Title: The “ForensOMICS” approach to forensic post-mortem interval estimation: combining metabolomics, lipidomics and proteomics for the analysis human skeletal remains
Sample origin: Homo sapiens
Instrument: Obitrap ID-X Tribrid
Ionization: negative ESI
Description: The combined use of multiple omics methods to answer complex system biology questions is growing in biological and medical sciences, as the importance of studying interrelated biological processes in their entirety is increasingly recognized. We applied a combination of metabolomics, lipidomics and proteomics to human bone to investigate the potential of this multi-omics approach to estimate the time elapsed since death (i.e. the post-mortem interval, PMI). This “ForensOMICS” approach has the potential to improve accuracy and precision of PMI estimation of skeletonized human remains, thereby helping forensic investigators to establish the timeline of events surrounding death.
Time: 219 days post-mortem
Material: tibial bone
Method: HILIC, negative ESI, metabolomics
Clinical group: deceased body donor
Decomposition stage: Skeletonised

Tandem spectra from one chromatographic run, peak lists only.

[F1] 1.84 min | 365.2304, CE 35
183.0110=10.7;184.0186=2.7;297.1514=100.0;297.2417=2.2;301.0215=2.1

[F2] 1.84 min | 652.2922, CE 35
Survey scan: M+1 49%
183.0111=3.3;262.0494=7.5;280.0597=3.6;297.1516=3.7;300.1453=2.1
311.1670=100.0;312.1703=9.3;322.1061=2.8;325.1831=5.6;340.1175=3.4
380.1572=2.5

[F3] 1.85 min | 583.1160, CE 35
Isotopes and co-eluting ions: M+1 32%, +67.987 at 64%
101.0341=2.2;112.9851=4.8;120.1193=2.4;174.9551=10.7;242.9425=4.8
265.1471=2.4;297.1515=6.1;310.9288=2.8;311.1671=100.0;315.0609=4.1
325.1826=5.9;379.1543=24.9;537.2070=4.5

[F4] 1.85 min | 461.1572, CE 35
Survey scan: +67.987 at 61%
262.0487=2.5;280.0599=2.9;311.1673=2.8;325.1827=100.0;393.1697=13.6

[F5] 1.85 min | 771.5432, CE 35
102.8755=4.5;112.9850=5.9;132.8559=4.7;166.0543=6.3;183.0116=5.9
285.6944=8.9;297.1515=10.4;307.8874=6.6;311.1673=15.2;325.1825=100.0
330.9978=7.9;454.1091=6.8;508.9795=7.6;636.7213=7.5

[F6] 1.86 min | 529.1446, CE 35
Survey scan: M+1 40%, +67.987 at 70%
97.9932=2.8;100.9329=3.7;112.9849=4.2;158.9742=4.4;177.0647=2.7
214.0032=2.8;276.0594=2.7;303.0139=3.1;311.1667=4.7;325.1826=100.0
393.1699=23.5;426.2019=3.0;437.7678=2.7;505.4307=2.8

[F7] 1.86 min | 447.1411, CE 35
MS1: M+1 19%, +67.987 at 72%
146.9604=3.6;174.9550=8.9;183.0110=2.2;208.9751=2.7;225.0062=10.1
242.9426=4.4;263.0532=2.2;311.1671=100.0;379.1544=11.2;401.0973=6.6

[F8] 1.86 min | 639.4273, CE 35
142.0152=16.0;210.9399=15.4;227.8617=19.5;233.7695=17.1;246.3110=17.7
255.2443=17.0;262.0498=24.2;266.0983=19.4;280.0597=17.0;297.1513=70.2
298.1544=18.3;311.1670=100.0;325.1827=87.7;340.1162=21.6;368.2538=21.2
372.9746=17.1;467.9539=15.9;593.3897=68.8;620.0710=19.7;639.4247=26.4

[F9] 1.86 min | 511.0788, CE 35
102.9561=30.8;104.8654=14.3;112.9847=19.6;192.7859=13.6;223.0277=23.4
225.0067=100.0;238.9304=13.2;284.9727=17.6;299.0248=16.7;311.1664=26.5
315.0594=15.7;325.1824=31.3;326.1853=18.4;333.0713=59.1;373.0449=32.2
398.2056=16.1;465.1689=35.6;492.9774=16.2

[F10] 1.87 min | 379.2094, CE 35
174.9551=6.6;183.0110=6.2;311.1671=100.0

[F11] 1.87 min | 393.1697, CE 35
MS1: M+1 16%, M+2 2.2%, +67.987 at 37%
183.0110=6.6;325.1826=100.0

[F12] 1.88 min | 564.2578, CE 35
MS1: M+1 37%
106.1208=6.4;262.0498=20.8;277.1856=7.5;280.0599=20.1;301.8934=6.2
325.1827=8.0;386.1006=6.9;444.1434=24.0;504.2012=100.0;544.9495=6.6

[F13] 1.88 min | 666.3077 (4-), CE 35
173.4036=32.2;173.4128=4.6;177.7585=2.8;190.3339=3.1;192.4086=2.5
225.2031=2.7;227.5387=2.8;265.1462=5.4;283.2704=2.7;287.7672=2.7
293.3437=3.3;311.1678=3.9;317.1794=3.0;325.1823=100.0;326.1853=6.9
394.1720=4.8;620.0608=4.4;725.4899=3.9;1192.9543=4.1;1475.4489=4.2
1528.2714=4.2;1865.5521=3.8

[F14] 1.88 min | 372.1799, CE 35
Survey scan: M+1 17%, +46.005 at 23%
67.9797=14.0;81.0207=14.9;112.9849=18.4;189.7852=14.6;225.0420=15.0
313.2469=15.5;347.2774=13.9;372.1799=100.0

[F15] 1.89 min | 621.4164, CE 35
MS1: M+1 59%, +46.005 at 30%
96.8885=15.5;104.8908=20.7;112.1264=17.8;112.9850=53.0;139.8583=16.2
153.8456=17.4;178.8249=17.0;182.1720=17.0;248.9596=45.7;262.0500=25.7
280.2058=19.8;311.1664=34.5;316.9454=26.8;325.1824=100.0;336.0090=19.8
452.8209=22.1;501.9668=21.5;527.6758=19.5;621.4196=44.0

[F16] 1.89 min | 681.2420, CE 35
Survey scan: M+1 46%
86.0643=3.4;98.0565=3.1;101.8974=3.7;103.9094=3.6;174.8517=3.3
238.8092=3.1;262.0493=100.0;277.1828=5.3;280.0596=14.3;311.1675=4.1
322.1065=42.7;325.1824=36.3;340.1170=88.3;340.2021=3.8;393.1703=9.3
441.3140=3.4;501.7772=4.1;635.4357=5.0

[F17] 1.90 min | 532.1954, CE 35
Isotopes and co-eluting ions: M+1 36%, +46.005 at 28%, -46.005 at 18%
100.9329=16.6;137.1256=10.7;262.0494=37.8;280.0600=100.0;312.1703=16.1
326.9453=11.2;342.7022=11.1;412.0809=24.6;502.0472=13.4

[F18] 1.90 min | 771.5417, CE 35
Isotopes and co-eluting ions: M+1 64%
112.0954=2.1;127.0558=2.0;129.9589=2.2;143.1826=2.3;158.8489=2.5
183.0108=4.5;230.1009=2.9;258.9549=2.7;287.8425=2.9;325.1824=100.0
735.4821=4.0

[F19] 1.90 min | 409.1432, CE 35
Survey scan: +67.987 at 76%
80.0380=3.8;96.9594=7.4;122.0954=4.7;177.8156=4.4;182.9191=3.8
183.0110=4.8;195.2062=3.9;213.0667=3.9;282.0339=4.2;325.1825=100.0
347.0812=4.6;360.8386=3.8;367.6973=4.3;383.3243=4.8

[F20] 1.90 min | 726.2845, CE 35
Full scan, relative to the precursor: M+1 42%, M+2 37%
111.8952=2.1;112.9856=3.1;173.7980=2.9;180.8261=2.7;183.0124=3.2
186.0395=2.7;263.9620=2.2;281.7411=2.6;312.3104=3.2;325.1848=100.0
461.5084=2.7;581.7624=2.9;680.4112=4.7

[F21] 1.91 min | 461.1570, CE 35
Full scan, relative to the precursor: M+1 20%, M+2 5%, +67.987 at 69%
325.1826=100.0;393.1700=12.3

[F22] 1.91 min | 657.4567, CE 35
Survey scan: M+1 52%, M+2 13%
112.9850=4.0;183.0114=3.3;325.1827=100.0;327.1977=2.2

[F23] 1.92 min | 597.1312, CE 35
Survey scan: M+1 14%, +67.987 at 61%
112.9849=3.6;260.0078=3.2;317.2932=3.2;325.1825=100.0;356.9043=2.9
393.1700=32.9;435.9266=3.9

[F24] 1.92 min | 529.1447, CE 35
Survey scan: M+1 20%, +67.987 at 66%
112.9851=2.0;325.1826=100.0;393.1697=21.9

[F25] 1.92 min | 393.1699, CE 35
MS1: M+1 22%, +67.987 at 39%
183.0110=6.6;325.1826=100.0

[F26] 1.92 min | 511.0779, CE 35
104.9988=4.1;150.9882=5.4;205.8990=5.2;208.9752=9.3;223.0271=21.2
225.0064=100.0;239.0585=8.3;243.0169=8.0;282.9948=6.9;299.0246=14.5
315.0605=5.5;325.1829=12.6;326.1858=17.0;333.0716=22.1;357.0120=27.3
373.0432=24.1;375.0222=7.4;463.9245=4.5;465.1684=18.9;492.9760=5.2

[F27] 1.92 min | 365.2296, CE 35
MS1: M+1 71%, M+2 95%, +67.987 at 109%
115.9995=52.6;128.9299=52.3;178.9240=44.9;266.3105=55.3;297.1526=90.7
297.2420=100.0;319.2250=50.6;332.6694=62.6;336.3015=52.1;354.1772=55.9

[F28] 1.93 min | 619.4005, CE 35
141.1022=21.2;152.9930=21.8;187.9702=17.0;199.2357=20.6;208.0309=21.0
242.0570=21.7;291.3385=22.5;325.1825=100.0;326.1834=24.9;360.3845=24.2
619.4015=95.2

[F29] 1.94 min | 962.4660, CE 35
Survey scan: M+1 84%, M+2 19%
100.9329=85.3;114.9923=8.3;115.9199=53.9;121.0642=9.1;129.1468=8.1
158.9745=100.0;335.1744=11.1;342.3135=11.9;682.2722=13.2

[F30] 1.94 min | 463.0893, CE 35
88.0730=28.0;174.9551=62.9;199.8181=27.3;304.6666=30.2;326.1834=48.8
327.1787=100.0;357.2629=97.5;360.1036=29.2;391.9859=32.8;400.0933=81.1

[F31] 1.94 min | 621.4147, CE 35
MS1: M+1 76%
97.1081=15.1;114.0632=16.7;169.7906=15.9;235.7751=17.8;264.0573=17.4
325.1826=100.0;329.0883=15.9;442.0467=16.3;476.3925=16.7;621.4153=64.8

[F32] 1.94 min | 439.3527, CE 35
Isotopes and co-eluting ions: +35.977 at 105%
67.0032=48.1;77.9465=60.2;161.0271=61.4;325.1821=100.0;376.2725=50.1

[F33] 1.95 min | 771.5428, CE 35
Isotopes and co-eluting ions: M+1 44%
88.0089=2.1;94.0104=2.1;109.9904=2.7;119.1094=3.5;135.8954=4.5
162.1614=3.8;210.9616=4.0;280.2917=4.6;305.2147=8.6;325.1825=100.0
735.4883=4.9

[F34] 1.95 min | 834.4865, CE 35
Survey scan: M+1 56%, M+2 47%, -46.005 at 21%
207.1492=2.9;242.1862=3.1;325.1819=2.5;337.2601=2.4;355.2695=3.5
539.3870=2.2;631.4095=2.1;692.4686=3.0;744.4472=2.0;758.4579=10.4
788.4680=3.2;796.4974=2.2;798.5099=100.0;798.5953=3.7;827.3206=2.1
834.4858=16.0

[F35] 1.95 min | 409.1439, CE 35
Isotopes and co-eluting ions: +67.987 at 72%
103.2144=6.1;104.7357=5.9;104.7405=6.5;120.4799=5.6;122.1635=8.0
122.1695=9.2;163.6433=5.5;170.3105=5.6;173.4050=48.1;325.1828=100.0
341.1947=12.1

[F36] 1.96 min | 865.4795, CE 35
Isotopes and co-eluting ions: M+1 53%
135.8608=5.4;195.0363=7.1;205.1971=6.8;216.9714=7.1;325.1830=28.8
371.3503=11.0;391.8648=8.6;394.7620=8.3;740.4515=17.2;758.4581=100.0
865.4802=21.2

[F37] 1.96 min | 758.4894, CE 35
85.8926=18.3;95.0216=22.4;108.9694=19.3;114.9468=20.4;121.1213=23.2
121.9690=23.3;122.1331=28.0;140.0616=26.6;148.0847=26.4;247.0474=43.6
291.1984=56.6;359.0987=34.7;431.0164=35.6;631.2982=35.4;692.4675=53.0
712.4691=42.7;722.5163=100.0;729.4687=40.6

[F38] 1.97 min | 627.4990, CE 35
84.9757=12.5;100.9328=16.9;103.0809=13.2;295.2266=100.0;300.7952=13.4
339.1987=60.3;546.0104=13.9;581.4358=21.8

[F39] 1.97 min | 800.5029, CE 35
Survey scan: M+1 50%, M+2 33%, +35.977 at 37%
242.1857=3.2;295.2111=2.1;313.2230=2.9;337.2588=2.5;355.2688=2.7
538.3575=2.3;539.3898=6.4;555.3848=4.0;764.5258=100.0;764.6064=3.0
800.5027=27.1

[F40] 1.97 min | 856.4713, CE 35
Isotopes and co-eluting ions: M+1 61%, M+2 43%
103.8951=2.2;132.1174=2.4;182.8616=3.0;208.0099=3.3;230.1171=11.2
245.1284=6.6;281.1959=8.2;283.1073=5.4;288.0858=4.2;299.2067=4.8
476.2533=14.5;493.2799=4.3;539.1891=3.5;545.3455=5.3;606.3635=7.7
614.5447=3.8;712.9938=3.8;776.4688=100.0;820.4943=52.4;856.4707=34.6

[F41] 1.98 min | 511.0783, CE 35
82.8697=14.2;134.0056=12.1;223.0270=22.5;225.0064=100.0;238.9302=12.7
265.0072=13.3;325.1834=27.9;326.1852=26.5;333.0718=52.2;357.0117=26.7
373.0420=20.8;389.9213=13.5;397.1819=11.8;465.1678=37.9;496.2527=12.7

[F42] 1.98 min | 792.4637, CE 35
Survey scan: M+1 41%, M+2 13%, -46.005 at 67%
207.1496=2.3;274.1539=2.7;339.1975=3.6;340.2007=2.3;471.2946=3.3
488.3227=5.3;517.3501=3.9;673.6804=2.4;746.4579=100.0

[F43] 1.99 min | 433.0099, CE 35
70.0634=41.6;195.0492=52.9;220.0111=42.8;297.2426=70.6;365.2299=100.0

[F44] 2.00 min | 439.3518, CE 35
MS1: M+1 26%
83.9918=82.0;99.9148=97.2;109.0214=88.6;264.1832=100.0;399.3624=92.8

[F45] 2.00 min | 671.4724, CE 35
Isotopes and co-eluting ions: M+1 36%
100.9331=2.0;183.0108=3.2;216.1336=2.1;325.1830=2.8;339.1982=100.0
339.2225=2.3;340.1151=2.2

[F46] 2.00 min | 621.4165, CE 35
87.0633=30.4;124.0191=31.8;136.0031=29.0;152.1640=30.2;272.7215=34.7
328.0519=31.2;339.2014=36.6;353.1583=37.2;438.3327=33.2;621.4161=100.0

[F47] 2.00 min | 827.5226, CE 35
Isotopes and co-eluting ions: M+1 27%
90.0319=14.8;95.1187=19.5;103.0011=20.0;121.9271=24.0;276.1701=33.1
299.1158=31.0;332.0724=30.5;339.1988=60.8;350.9540=31.0;368.9277=28.0
377.9309=31.0;422.2582=32.9;765.5308=100.0;782.5146=51.6

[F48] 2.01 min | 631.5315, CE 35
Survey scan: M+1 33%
122.0964=6.6;125.8604=5.6;127.8339=6.0;146.9132=5.6;158.9751=7.4
188.0202=5.4;200.9580=6.8;236.8108=6.2;246.0783=6.5;281.1685=5.8
299.2575=100.0;525.3469=21.3;566.9938=7.5;585.3687=11.9

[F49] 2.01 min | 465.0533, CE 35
81.9868=20.2;86.8777=23.8;122.0502=21.0;134.8564=19.1;182.0281=20.4
223.0266=50.6;225.0239=27.3;261.8618=24.8;286.2402=19.2;296.1718=19.0
327.0183=23.5;339.1983=90.5;348.6958=20.8;358.9917=100.0

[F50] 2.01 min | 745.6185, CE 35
101.9950=6.3;127.1299=7.8;137.9400=6.9;147.1498=9.6;153.0340=6.6
189.9311=8.8;206.9833=9.1;272.7776=9.6;299.2573=67.4;339.1973=24.0
363.7253=9.0;370.2443=9.5;415.3823=9.6;580.3865=14.8;709.4451=100.0

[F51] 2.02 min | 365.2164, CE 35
68.9197=11.0;120.1493=11.4;196.1882=11.0;259.0812=100.0;269.7479=12.2
277.0927=34.1;297.2420=59.2;319.1383=65.4;319.2252=14.4

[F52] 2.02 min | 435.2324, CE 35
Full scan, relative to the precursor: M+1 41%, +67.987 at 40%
104.0455=23.8;108.9329=20.4;112.9848=40.6;223.0270=30.8;250.3157=20.8
282.9942=39.6;299.2576=100.0;339.1987=34.9;367.2445=94.2

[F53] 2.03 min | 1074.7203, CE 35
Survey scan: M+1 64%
112.9438=3.1;128.1184=2.9;128.8376=2.8;190.9528=3.8;255.3192=4.3
271.9129=3.6;295.2712=5.2;339.1980=100.0;349.3822=4.0;416.0884=4.3
429.1730=5.1;716.6967=4.5;843.0447=4.7

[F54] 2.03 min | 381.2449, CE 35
96.9595=100.0;149.1869=23.3;166.9546=26.8;167.8702=25.8;189.1802=23.3
193.1199=22.6;308.7703=26.6

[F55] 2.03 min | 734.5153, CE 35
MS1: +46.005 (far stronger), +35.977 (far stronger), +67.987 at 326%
84.0462=8.6;119.9767=14.8;157.8796=16.9;167.0063=18.1;169.8334=16.4
196.9289=17.9;272.3082=19.3;273.7055=19.5;323.8205=21.0;344.9048=19.5
345.1271=21.8;393.7910=20.0;734.5155=100.0

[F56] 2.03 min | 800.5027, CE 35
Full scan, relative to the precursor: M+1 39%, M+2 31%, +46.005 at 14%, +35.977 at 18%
129.1028=2.0;242.1857=4.6;295.2117=2.4;317.7603=2.1;337.2586=6.0
354.2379=2.4;355.2696=6.1;445.8538=2.1;525.3752=7.5;539.3925=3.1
555.3845=5.4;692.4675=7.5;734.5164=27.7;746.5123=2.2;764.5259=100.0
800.5021=39.7

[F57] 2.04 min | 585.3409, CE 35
91.0218=12.6;155.1472=9.8;158.9740=9.3;223.0273=66.7;225.0065=81.2
239.0587=18.7;267.3098=8.3;282.9939=15.2;299.0249=100.0;301.0046=8.9
316.7970=9.1;357.0124=10.1;373.0437=14.2;547.7636=9.0;585.3414=28.3

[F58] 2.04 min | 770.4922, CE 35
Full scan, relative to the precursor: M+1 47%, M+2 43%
207.1485=3.6;242.1853=5.3;281.1962=4.5;299.2065=5.1;337.2584=5.4
355.2691=5.0;508.3474=5.0;525.3741=17.4;581.4365=5.9;734.5155=100.0
770.4916=49.1

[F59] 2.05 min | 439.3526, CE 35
67.8913=93.3;94.9399=77.3;194.8710=88.5;250.0887=100.0;395.2934=87.2

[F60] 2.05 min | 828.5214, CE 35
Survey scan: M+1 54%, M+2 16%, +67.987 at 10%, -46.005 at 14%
207.1488=2.3;242.1856=2.1;539.3897=2.2;540.3930=4.4;573.3745=2.4
574.3772=5.7;616.4229=2.4;782.5145=2.7;783.5179=100.0

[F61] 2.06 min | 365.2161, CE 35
178.0621=6.1;205.9654=7.1;235.1299=7.1;259.0814=100.0;271.1445=5.8
277.0918=22.0;277.3466=6.9;297.2421=28.7;319.1387=71.3;345.7530=6.6
350.1302=6.3

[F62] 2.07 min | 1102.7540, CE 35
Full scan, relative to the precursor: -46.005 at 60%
109.0064=7.9;119.1008=7.8;141.1572=11.3;150.0289=10.8;173.2158=12.2
192.2208=12.7;223.8391=12.1;244.2779=14.2;319.2293=100.0;327.8789=12.9
337.8791=14.7;749.6598=15.8;832.4705=16.7;833.6183=19.9;1083.0322=15.1

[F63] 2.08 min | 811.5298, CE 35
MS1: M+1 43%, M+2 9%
88.9468=2.8;111.0452=3.0;173.1171=4.9;242.1866=5.5;349.2657=5.0
355.2692=8.0;471.2442=5.4;539.3889=8.2;581.4363=7.5;629.0988=6.3
648.6840=7.0;693.4731=12.3;735.5191=20.9;737.0221=5.0;748.5306=100.0
765.5298=34.0;811.5264=29.7
